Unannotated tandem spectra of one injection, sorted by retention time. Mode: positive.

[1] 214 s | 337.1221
335.181:999 | 335.152:399 | 247.084:385 | 138.099:342 | 198.064:328 | 322.200:328 | 300.085:314 | 160.990:300 | 217.123:300 | 329.124:300 | 304.124:285 | 251.095:271 | 305.106:271

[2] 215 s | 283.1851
107.048:999 | 189.127:254 | 223.093:135 | 190.132:88 | 108.052:73 | 111.117:64 | 159.081:62 | 201.151:57 | 145.104:55 | 175.111:55 | 254.103:55 | 123.079:53 | 149.134:53 | 195.201:51

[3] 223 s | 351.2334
349.199:999 | 324.112:595 | 147.087:531 | 144.112:467 | 207.093:467 | 333.194:467 | 157.084:446 | 201.092:446 | 209.077:446 | 263.083:446 | 171.114:425 | 195.115:425 | 269.083:425 | 151.097:404

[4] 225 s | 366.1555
164.077:999 | 347.179:843 | 143.103:780 | 310.208:780 | 91.054:749 | 307.152:749 | 138.944:718 | 149.058:718 | 238.108:718 | 333.201:718 | 337.205:718 | 157.099:655 | 267.163:655 | 219.175:625

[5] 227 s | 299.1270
257.243:999 | 275.257:797 | 258.250:621 | 193.060:580 | 103.075:486 | 211.057:472 | 121.107:432 | 261.185:432 | 239.232:405 | 249.120:405 | 99.086:364 | 108.053:364 | 154.073:351 | 226.138:351

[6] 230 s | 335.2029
333.173:999 | 333.203:866 | 128.103:765 | 183.098:732 | 234.176:699 | 244.041:699 | 245.160:666 | 261.023:666 | 316.225:666 | 318.176:666 | 231.059:632 | 241.040:632 | 318.045:632 | 150.064:433

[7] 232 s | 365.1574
363.169:999 | 269.161:963 | 235.102:820 | 259.144:820 | 358.126:820 | 180.057:785 | 223.090:785 | 232.087:785 | 361.233:785 | 145.999:713 | 217.079:713 | 287.046:713 | 251.088:678 | 266.117:678

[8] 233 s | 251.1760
249.146:999 | 233.149:881 | 195.104:764 | 123.044:602 | 232.130:485 | 231.129:353 | 149.097:338 | 209.159:338 | 217.155:323 | 163.993:308 | 181.038:308 | 129.023:294 | 231.183:294 | 235.125:294

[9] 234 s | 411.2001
217.082:999 | 218.085:249 | 409.249:147 | 287.043:106 | 219.091:95 | 251.197:78 | 408.213:78 | 167.145:75 | 187.025:75 | 221.155:75 | 392.244:75 | 105.069:72 | 291.194:72 | 392.217:72

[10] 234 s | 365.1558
119.052:999 | 152.047:954 | 339.121:954 | 143.104:908 | 234.069:908 | 297.069:908 | 243.094:863

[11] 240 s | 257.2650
163.075:999 | 105.033:283 | 164.079:139 | 145.121:75 | 239.186:69 | 117.090:61 | 186.129:53 | 209.044:53 | 194.921:51 | 215.122:37

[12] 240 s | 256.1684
163.075:999 | 105.032:231 | 164.079:106 | 117.092:40 | 143.092:31

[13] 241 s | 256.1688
163.075:999 | 105.033:176 | 164.079:131

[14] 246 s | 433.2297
155.070:999 | 389.180:552 | 227.130:531 | 245.139:350 | 217.105:328 | 111.045:300 | 99.044:280 | 413.218:224 | 401.214:220 | 113.058:203 | 171.104:196 | 137.058:168 | 231.123:168 | 213.109:157

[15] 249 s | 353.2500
351.213:999 | 195.101:389 | 216.122:311 | 351.136:266 | 99.044:255 | 123.046:255 | 286.110:255 | 317.205:244 | 295.112:233 | 351.676:233 | 289.020:222 | 129.068:211 | 242.884:211 | 277.215:211

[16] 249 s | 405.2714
387.237:999 | 245.139:384 | 388.241:337 | 227.127:266 | 369.228:263 | 143.106:174 | 217.144:152 | 370.227:152 | 293.213:150 | 171.102:116 | 189.115:100 | 313.208:97 | 199.132:87 | 246.142:84

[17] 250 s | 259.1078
257.247:999 | 176.030:657 | 157.096:605 | 239.093:605 | 169.156:579 | 250.046:579 | 216.066:552 | 217.081:526 | 155.020:500 | 163.073:500 | 202.997:500 | 218.070:500 | 219.096:500

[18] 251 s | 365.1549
299.101:999 | 183.079:675 | 189.064:675 | 313.189:675 | 259.170:621 | 252.069:594 | 277.079:594 | 211.063:567 | 243.094:567 | 267.169:567 | 363.211:567 | 151.043:540 | 108.960:513 | 165.080:513

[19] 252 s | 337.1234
335.219:999 | 184.084:600 | 335.180:533 | 117.000:488 | 151.009:466 | 144.074:444 | 277.099:444 | 305.152:444 | 133.081:422 | 184.962:422 | 195.126:422 | 203.964:422 | 297.069:422

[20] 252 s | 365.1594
291.164:999 | 363.216:999 | 232.103:827 | 242.017:827 | 107.084:792 | 229.123:723 | 153.022:654 | 163.073:654 | 196.055:654 | 217.120:654 | 330.186:654 | 331.068:654 | 363.170:482

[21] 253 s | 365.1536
363.213:999 | 165.098:965 | 189.094:861 | 293.209:861 | 234.109:792 | 285.915:792 | 363.303:792 | 167.081:758 | 333.238:758 | 107.084:723 | 114.055:689 | 162.067:689 | 213.151:689 | 223.108:689

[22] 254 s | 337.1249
282.052:999 | 135.077:958 | 251.060:915 | 282.173:874 | 174.969:832 | 263.183:832 | 320.194:832 | 277.967:791 | 335.184:666

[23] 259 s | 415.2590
189.109:999 | 227.129:932 | 125.097:910 | 413.266:755 | 397.227:733 | 159.114:555 | 190.115:511 | 114.036:488 | 213.195:488 | 301.209:488 | 399.229:488 | 117.071:466 | 337.103:466 | 356.228:466

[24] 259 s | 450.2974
415.232:999 | 227.128:870 | 245.139:554 | 397.224:321 | 416.235:296 | 228.133:141 | 398.221:135 | 139.046:109 | 227.287:80 | 107.045:69 | 171.101:69 | 183.117:69 | 353.083:69 | 121.102:66

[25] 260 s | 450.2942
415.232:999 | 227.128:744 | 245.141:484 | 397.221:268 | 416.233:235 | 246.141:184 | 125.097:89 | 105.069:87 | 120.971:64 | 121.034:61 | 94.044:59 | 244.122:59 | 126.064:56 | 167.110:56

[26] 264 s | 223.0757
207.031:999 | 192.003:373 | 141.958:323 | 210.015:303 | 189.021:232 | 143.940:222 | 189.130:222 | 153.024:212 | 159.124:212 | 171.018:212 | 177.988:212 | 208.035:212 | 101.944:202 | 116.045:202

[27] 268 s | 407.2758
353.231:999 | 139.051:949 | 229.144:849 | 245.136:749 | 405.269:725 | 363.212:700 | 171.098:675 | 111.121:650 | 167.022:650 | 262.110:600 | 166.088:575 | 226.129:575 | 365.135:575 | 187.036:550

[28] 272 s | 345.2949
226.217:999 | 163.076:270 | 105.034:183 | 106.037:105 | 293.209:93 | 115.090:84 | 165.078:75 | 227.219:72 | 249.183:72 | 238.096:69 | 203.147:66 | 261.091:66 | 308.132:66 | 123.116:60

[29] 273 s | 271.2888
240.232:999 | 254.244:324 | 158.961:108 | 208.099:89 | 255.242:83 | 158.045:75 | 148.128:64 | 159.081:64 | 204.942:61 | 241.236:61 | 200.028:58 | 95.084:55 | 141.068:55 | 201.163:55

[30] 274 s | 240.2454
163.074:999 | 157.069:294 | 220.124:294 | 181.120:259 | 199.132:259 | 122.053:235 | 189.075:235 | 220.101:235 | 164.082:223 | 179.063:223 | 220.992:223 | 106.036:200 | 165.085:188 | 105.031:176

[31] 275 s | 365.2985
262.214:999 | 307.270:775 | 126.052:470 | 240.231:288 | 263.217:282 | 241.235:180 | 362.780:163 | 308.277:136 | 280.225:105 | 195.104:94 | 123.044:75 | 183.176:69 | 155.104:64 | 332.226:64

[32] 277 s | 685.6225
240.231:999 | 343.295:880 | 241.232:213 | 344.301:138 | 365.280:74 | 242.232:56 | 345.299:49 | 385.474:45 | 126.048:39 | 109.101:37 | 479.330:37 | 237.133:36 | 381.239:36 | 402.146:36

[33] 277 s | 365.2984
240.233:999 | 307.273:755 | 241.236:653 | 126.052:564 | 362.772:397 | 262.216:384 | 283.162:346 | 360.028:307 | 121.097:269 | 224.154:269 | 332.175:269 | 142.976:243 | 183.178:243 | 203.093:243

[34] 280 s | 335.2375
250.147:999 | 149.060:879 | 151.058:839 | 291.197:839 | 333.171:839 | 279.122:759 | 284.690:759 | 183.135:719 | 332.315:519

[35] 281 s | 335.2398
151.097:999 | 151.146:999 | 157.081:999 | 317.060:999 | 333.314:879 | 254.988:839 | 262.007:839 | 333.171:839 | 333.203:839 | 234.955:799 | 291.194:799 | 105.032:759 | 317.211:759 | 273.137:519

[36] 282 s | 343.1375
240.231:999 | 163.076:471 | 105.033:237 | 241.233:194 | 256.070:147 | 153.020:109 | 254.058:95 | 164.077:88 | 341.273:88 | 286.080:83 | 205.121:73 | 313.069:71 | 196.052:69 | 181.012:66

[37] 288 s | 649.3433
155.069:999 | 217.110:282 | 173.079:192 | 127.073:184 | 113.056:150 | 111.043:124 | 156.079:124 | 99.046:105 | 565.374:98 | 146.090:94 | 344.126:94 | 337.109:90 | 364.232:90 | 387.233:90

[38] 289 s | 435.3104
433.147:999 | 345.056:528 | 121.041:396 | 139.050:339 | 344.054:330 | 403.113:302 | 289.068:283 | 404.115:283 | 418.108:273 | 225.108:255 | 287.093:255 | 433.252:245 | 95.067:236 | 317.064:226

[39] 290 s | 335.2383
150.059:999 | 232.175:666 | 197.114:615 | 171.137:564 | 281.218:564 | 323.032:564 | 233.082:512 | 273.152:512 | 318.198:512 | 145.102:487 | 149.066:487 | 177.127:487 | 221.167:487 | 243.104:487

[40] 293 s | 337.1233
175.032:999 | 230.108:999 | 231.062:959 | 159.111:879 | 172.114:879 | 295.184:879 | 159.076:839 | 167.076:839 | 293.247:799 | 248.173:759 | 335.182:679 | 335.213:519

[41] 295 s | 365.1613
110.070:999 | 197.125:666 | 207.136:416 | 111.077:383 | 256.014:383 | 262.152:383 | 297.045:366 | 164.075:350 | 166.085:350 | 156.076:333 | 193.157:333 | 248.894:333 | 155.077:316 | 243.094:283

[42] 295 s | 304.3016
256.262:999 | 301.105:965 | 282.059:862 | 285.905:862 | 125.101:827 | 231.177:792 | 249.233:792 | 274.221:792 | 177.140:758 | 285.279:723 | 302.290:723 | 99.040:689 | 113.060:655 | 121.985:655

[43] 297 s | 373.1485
201.053:999 | 358.100:999 | 272.062:901 | 343.082:823 | 299.055:783 | 183.026:725 | 227.072:725 | 132.057:646 | 228.045:646 | 280.069:607 | 229.049:568 | 215.100:529 | 160.043:509 | 187.066:450

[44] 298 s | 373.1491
271.060:999 | 183.028:918 | 211.024:856 | 229.049:775 | 328.055:693 | 359.110:693 | 358.108:652 | 343.842:632 | 371.216:591 | 189.123:551 | 355.265:510 | 125.103:469 | 140.010:469 | 311.158:469

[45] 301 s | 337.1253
137.097:999 | 335.221:925 | 121.023:888 | 153.068:814 | 271.171:777 | 152.950:740 | 295.160:740 | 219.137:703 | 239.241:703 | 335.186:481

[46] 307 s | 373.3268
254.248:999 | 255.253:214 | 149.060:158 | 331.122:85 | 109.101:82 | 353.267:82 | 257.151:76 | 159.001:72 | 313.069:69 | 237.185:66 | 327.118:66 | 308.914:60 | 371.327:50

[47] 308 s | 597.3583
93.069:999 | 197.131:720 | 595.344:650 | 125.097:627 | 330.045:581 | 225.108:557 | 312.166:557 | 366.147:557 | 369.032:557 | 414.986:535 | 416.246:535 | 573.648:535 | 166.165:511 | 339.144:511

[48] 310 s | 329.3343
268.264:999 | 269.266:194 | 149.059:77 | 95.089:68 | 286.280:58 | 105.033:53 | 197.162:47 | 165.123:42 | 91.056:40 | 97.064:40 | 169.050:40 | 102.091:37 | 147.120:37 | 237.081:37

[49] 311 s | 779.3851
437.193:999 | 438.200:257 | 268.263:153 | 365.134:68 | 439.195:62 | 135.081:57 | 611.357:55 | 368.250:49 | 119.084:47 | 550.385:47 | 650.388:47 | 294.211:45 | 317.106:45 | 660.323:45

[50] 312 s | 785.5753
371.326:999 | 268.263:910 | 372.329:259 | 269.266:161 | 373.330:40 | 437.193:37

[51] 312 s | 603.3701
415.234:999 | 227.127:814 | 567.314:588 | 585.325:468 | 397.221:460 | 416.235:255 | 586.334:247 | 568.317:221 | 398.228:187 | 153.090:169 | 189.110:161 | 550.304:161 | 97.103:146 | 549.342:120

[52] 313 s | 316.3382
149.059:999 | 106.086:361 | 105.032:353 | 258.099:193 | 266.100:193 | 301.140:193 | 97.066:168 | 275.166:168 | 106.037:159 | 150.058:159 | 225.887:159 | 269.272:159 | 279.233:134

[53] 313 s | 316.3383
149.059:999 | 106.084:385 | 279.217:311 | 245.092:221 | 105.032:213 | 150.065:205 | 125.092:197 | 264.077:197 | 286.134:197 | 252.211:188 | 125.132:180 | 234.048:180 | 281.212:180 | 299.070:172

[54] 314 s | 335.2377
149.058:999 | 333.161:666 | 282.931:595 | 205.053:547 | 275.196:547 | 137.062:523 | 155.102:500 | 173.974:500 | 195.101:500 | 133.085:476 | 150.063:476 | 267.101:476 | 312.120:476 | 165.991:452

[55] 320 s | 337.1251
335.219:999 | 93.004:222 | 173.143:222 | 335.328:213 | 143.090:196 | 153.090:196 | 320.219:196 | 321.208:196 | 278.265:188 | 210.085:179 | 219.131:179 | 221.960:179 | 259.119:179 | 295.126:179

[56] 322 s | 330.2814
149.060:999 | 105.034:251 | 268.266:111 | 213.061:79 | 159.114:76 | 196.144:70 | 283.162:70 | 295.230:70 | 121.012:67 | 278.199:61 | 293.209:61 | 160.131:58 | 162.135:58 | 139.112:55

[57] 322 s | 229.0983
151.039:999 | 163.940:578 | 105.033:361 | 181.951:175 | 186.956:156 | 108.022:150 | 193.118:150 | 145.927:144 | 213.151:132 | 179.103:126 | 219.974:126 | 111.079:120 | 123.116:120 | 130.975:120

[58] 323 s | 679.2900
365.135:999 | 337.105:518 | 366.141:172 | 265.103:91 | 179.000:81 | 380.168:78 | 416.697:78 | 495.266:78 | 522.282:78 | 137.985:75 | 338.112:75 | 370.202:75 | 541.147:75 | 582.012:72

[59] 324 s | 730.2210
434.076:999 | 416.062:620 | 149.060:524 | 417.072:212 | 435.081:202 | 105.032:169 | 215.020:169 | 197.011:163 | 150.064:156 | 160.991:156 | 437.086:110 | 256.042:106 | 337.106:93 | 267.051:86

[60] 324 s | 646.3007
337.105:999 | 149.060:384 | 315.123:196 | 105.034:61 | 316.126:44 | 332.149:42 | 150.062:35

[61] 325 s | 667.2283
353.080:999 | 354.083:207 | 337.103:110 | 351.115:100 | 356.080:100 | 290.099:85 | 105.032:73 | 149.061:70 | 511.682:70 | 227.129:67 | 389.140:67 | 355.061:64 | 508.727:64 | 511.650:64

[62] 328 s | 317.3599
149.060:999 | 105.034:348 | 245.225:153 | 111.119:100 | 263.235:100 | 281.254:100 | 153.117:68 | 180.145:68 | 226.213:68 | 129.059:65 | 196.041:65 | 300.054:65 | 150.063:59 | 165.126:59

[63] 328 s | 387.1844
191.107:999 | 237.147:368 | 371.182:181 | 173.097:177 | 192.112:134 | 341.127:90 | 119.084:71 | 147.081:65 | 135.080:62 | 372.190:59 | 174.099:57 | 129.068:50 | 149.095:46 | 107.047:45

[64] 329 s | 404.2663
191.106:999 | 237.148:641 | 135.079:353 | 192.109:129 | 173.097:115 | 238.151:112 | 107.049:89 | 136.084:88 | 163.076:68 | 161.099:66 | 211.937:58 | 245.138:58 | 301.157:52 | 115.962:45

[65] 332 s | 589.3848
289.144:999 | 290.146:135 | 291.145:131 | 587.360:123 | 109.064:111 | 552.411:108 | 571.384:104 | 120.963:100 | 307.151:100 | 443.075:96 | 306.174:85 | 172.942:81 | 227.126:81 | 284.180:81

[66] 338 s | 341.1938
191.106:999 | 133.065:260 | 325.142:258 | 173.097:192 | 135.081:166 | 163.076:158 | 192.110:116 | 145.065:89 | 105.071:82 | 105.034:59 | 129.069:53 | 326.147:51 | 161.097:48 | 339.110:42

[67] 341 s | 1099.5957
173.084:999 | 155.075:581 | 706.337:558 | 1074.680:534 | 1026.723:511 | 389.174:465 | 497.130:442 | 1081.501:302

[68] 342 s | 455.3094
266.113:999 | 267.114:366 | 237.183:353 | 246.158:317 | 197.933:292 | 88.959:280 | 138.093:280 | 268.114:268 | 269.240:244 | 295.228:244 | 373.165:244 | 375.311:244 | 394.173:244 | 417.306:244

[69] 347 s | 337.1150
335.219:999 | 220.859:638 | 112.844:610 | 227.132:610 | 219.178:555 | 111.079:527 | 331.068:527

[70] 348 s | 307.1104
291.195:999 | 163.075:310 | 153.091:138 | 227.180:131 | 165.090:127 | 292.205:127 | 109.099:124 | 273.181:103 | 193.122:100 | 209.150:100 | 164.080:96 | 110.032:90 | 155.085:90 | 171.101:90

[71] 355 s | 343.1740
163.075:999 | 105.033:527 | 341.241:202 | 164.077:150 | 270.026:67 | 321.155:62 | 152.074:60 | 284.271:60 | 312.134:60 | 327.288:60 | 285.133:57 | 147.106:54 | 259.154:54 | 165.128:52

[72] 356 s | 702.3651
365.136:999 | 163.076:191 | 105.034:164 | 343.153:125 | 344.158:49 | 164.077:39

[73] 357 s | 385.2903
196.095:999 | 138.088:598 | 197.099:314 | 277.218:197 | 139.087:186 | 177.113:163 | 188.103:145 | 106.041:139 | 355.209:134 | 168.105:128 | 182.066:122 | 369.277:122 | 166.088:110 | 194.815:110

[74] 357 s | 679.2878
337.103:999 | 365.136:504 | 366.136:281 | 338.108:214 | 371.251:64 | 567.304:64 | 657.286:64 | 297.168:62 | 339.110:62 | 367.143:62 | 441.236:62 | 321.169:59 | 418.712:59 | 646.424:59

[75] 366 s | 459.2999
191.106:999 | 309.207:290 | 192.109:278 | 135.081:193 | 105.034:179 | 107.049:145 | 163.077:127 | 253.143:125 | 323.167:125 | 338.046:115 | 173.095:109 | 235.136:109 | 414.065:107 | 310.048:89

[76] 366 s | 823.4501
481.254:999 | 365.135:341 | 482.257:303 | 366.138:86 | 483.261:79 | 484.254:57 | 483.308:42 | 211.066:38 | 621.451:33

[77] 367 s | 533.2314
362.127:999 | 163.075:240 | 370.080:149 | 531.362:145 | 503.136:138 | 521.154:138 | 381.099:114 | 363.130:107 | 105.032:91 | 515.346:79 | 365.132:77 | 106.037:65 | 500.714:65 | 151.109:63

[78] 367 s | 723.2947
381.109:999 | 382.112:305 | 383.105:120 | 365.140:77 | 553.056:62 | 145.102:58 | 721.388:49 | 721.462:49 | 309.103:47 | 378.224:47 | 705.428:47 | 235.123:45 | 257.049:45 | 163.070:43

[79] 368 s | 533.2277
362.128:999 | 399.111:213 | 503.139:189 | 105.033:129 | 163.076:127 | 363.131:118 | 381.099:94 | 400.107:77 | 521.153:62 | 504.139:51 | 319.048:36 | 382.107:36 | 228.077:30 | 364.127:30

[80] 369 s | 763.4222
421.233:999 | 365.136:310 | 422.236:196 | 419.173:113 | 423.108:110 | 400.231:107 | 583.572:90 | 267.120:80 | 106.035:77 | 180.004:77 | 221.057:77 | 438.090:77 | 146.978:73 | 427.102:73

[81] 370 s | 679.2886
365.136:999 | 337.104:377 | 367.139:187 | 366.137:173 | 337.207:95 | 338.107:83 | 192.136:65 | 381.117:62 | 91.056:60 | 207.071:60 | 185.127:58 | 243.104:53 | 339.112:53 | 175.129:51

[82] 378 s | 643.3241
365.136:999 | 366.139:270 | 227.199:166 | 302.148:70 | 228.202:53 | 381.122:50 | 128.955:44 | 170.000:44 | 640.709:42 | 118.078:40 | 146.093:40 | 227.159:40 | 368.139:40 | 257.138:39

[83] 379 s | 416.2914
319.285:999 | 151.097:251 | 320.286:195 | 133.087:64 | 370.168:45 | 171.112:43 | 351.155:42 | 369.161:41 | 387.175:40 | 152.100:39 | 257.250:38 | 320.198:31

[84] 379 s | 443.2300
363.312:999 | 195.118:438 | 340.705:259 | 133.086:216 | 364.311:216 | 237.185:172 | 195.146:165 | 275.186:165 | 128.058:158 | 110.105:144 | 247.147:144 | 314.203:144 | 404.838:144 | 257.242:129

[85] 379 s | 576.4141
301.141:999 | 121.032:463 | 416.236:463 | 206.085:444 | 279.158:444 | 221.120:425 | 333.238:425 | 117.092:389 | 127.146:389 | 139.108:389 | 337.809:389 | 97.101:370 | 173.130:351 | 256.935:351

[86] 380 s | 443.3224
363.309:999 | 195.123:263 | 364.317:260 | 133.085:254 | 115.079:130 | 163.076:82 | 271.128:79 | 236.210:76 | 97.101:73 | 228.134:73 | 283.162:73 | 119.082:70 | 145.097:70 | 151.095:64

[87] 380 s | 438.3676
227.201:999 | 228.202:173 | 421.316:101 | 229.205:38 | 422.315:35 | 239.155:31 | 235.087:30

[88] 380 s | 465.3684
227.201:999 | 385.292:665 | 228.203:183 | 133.086:158 | 386.291:156 | 437.204:118 | 283.171:100 | 451.362:90 | 423.236:88 | 195.123:68 | 125.094:63 | 387.305:58 | 108.053:55 | 141.085:55

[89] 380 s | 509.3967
227.200:999 | 133.086:155 | 228.209:145 | 507.826:102 | 202.957:99 | 495.394:99 | 243.150:85 | 345.168:85 | 360.289:85 | 507.324:85 | 99.046:81 | 129.070:81 | 162.977:78 | 422.353:78

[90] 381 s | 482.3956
227.201:999 | 228.202:319 | 465.345:275 | 466.351:114 | 133.087:111 | 243.173:105 | 269.174:99 | 259.981:80 | 464.826:77 | 178.115:74 | 179.149:74 | 208.033:74 | 335.147:74 | 419.140:71

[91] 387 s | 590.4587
573.398:999 | 574.403:426 | 121.065:267 | 177.110:250 | 133.084:237 | 265.163:228 | 335.254:207 | 447.261:202 | 165.126:181 | 278.026:134 | 588.375:125 | 319.220:121 | 103.055:112 | 253.143:112

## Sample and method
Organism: Homo sapiens
Acquired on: maXis
Study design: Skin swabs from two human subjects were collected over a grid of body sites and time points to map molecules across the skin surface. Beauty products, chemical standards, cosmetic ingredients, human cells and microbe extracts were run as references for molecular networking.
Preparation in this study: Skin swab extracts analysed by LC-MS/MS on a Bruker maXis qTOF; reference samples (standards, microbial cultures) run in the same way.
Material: skin swab
Study: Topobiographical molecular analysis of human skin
